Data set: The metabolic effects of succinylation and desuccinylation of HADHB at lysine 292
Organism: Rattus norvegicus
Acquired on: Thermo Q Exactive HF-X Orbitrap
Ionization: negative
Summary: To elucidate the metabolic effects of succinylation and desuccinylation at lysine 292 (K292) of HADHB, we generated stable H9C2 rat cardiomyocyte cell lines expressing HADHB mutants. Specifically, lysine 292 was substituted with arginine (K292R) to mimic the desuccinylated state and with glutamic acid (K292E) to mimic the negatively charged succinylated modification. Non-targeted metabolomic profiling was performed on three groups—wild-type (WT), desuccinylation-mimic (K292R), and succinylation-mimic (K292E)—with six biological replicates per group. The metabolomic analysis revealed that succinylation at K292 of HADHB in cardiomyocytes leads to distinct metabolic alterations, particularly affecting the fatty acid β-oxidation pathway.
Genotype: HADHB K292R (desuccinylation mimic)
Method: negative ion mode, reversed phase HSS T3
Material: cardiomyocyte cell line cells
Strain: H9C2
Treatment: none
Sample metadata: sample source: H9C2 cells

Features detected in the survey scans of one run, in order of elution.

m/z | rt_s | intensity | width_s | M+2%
229.1441 | 269 | 5.3e5 | 12 | -
112.0392 | 269 | 4.5e5 | 12 | -
136.0334 | 269 | 4.3e5 | 10 | -
480.3077 | 269 | 4.2e5 | 6 | -
301.0230 | 269 | 4.1e5 | 4 | -
179.0701 | 269 | 3.7e5 | 5 | -
244.0128 | 269 | 3.7e5 | 10 | -
94.0287 | 269 | 3.7e5 | 7 | -
207.1053 | 270 | 4.2e6 | 5 | -
208.0065 | 270 | 2.1e6 | 5 | -
255.1226 | 270 | 1.1e6 | 6 | -
158.0895 | 270 | 1.1e6 | 8 | -
133.0495 | 270 | 7.3e5 | 17 | -
212.9272 | 270 | 5.6e5 | 13 | -
195.1016 | 270 | 5.4e5 | 14 | -
118.9310 | 270 | 3.6e5 | 8 | -
308.9572 | 271 | 1.6e6 | 44 | -
275.1104 | 271 | 1.1e6 | 5 | -
211.0965 | 271 | 1.1e6 | 9 | -
181.0857 | 271 | 6.8e5 | 13 | -
346.0545 | 271 | 6.2e5 | 17 | -
197.8078 | 271 | 5.3e5 | 8 | -
130.0497 | 272 | 1.3e6 | 113 | -
308.0990 | 272 | 2.5e6 | 126 | -
159.0292 | 272 | 1.1e6 | 77 | -
134.9423 | 272 | 9.3e5 | 58 | -
579.0244 | 272 | 7.8e5 | 13 | -
101.0194 | 272 | 6.1e5 | 8 | -
306.0765 | 273 | 2.1e6 | 192 | -
149.5201 | 273 | 1.6e6 | 3 | -
150.4841 | 273 | 1.4e6 | 3 | -
96.9647 | 273 | 1.3e6 | 7 | -
129.0374 | 273 | 9.8e5 | 27 | -
299.0519 | 273 | 9.0e5 | 4 | -
146.9820 | 273 | 8.5e5 | 47 | -
382.5494 | 273 | 7.7e5 | 9 | -
251.0928 | 273 | 6.9e5 | 8 | -
207.9598 | 274 | 1.4e6 | 5 | -
282.9658 | 274 | 1.3e6 | 9 | -
102.0267 | 274 | 1.1e6 | 22 | -
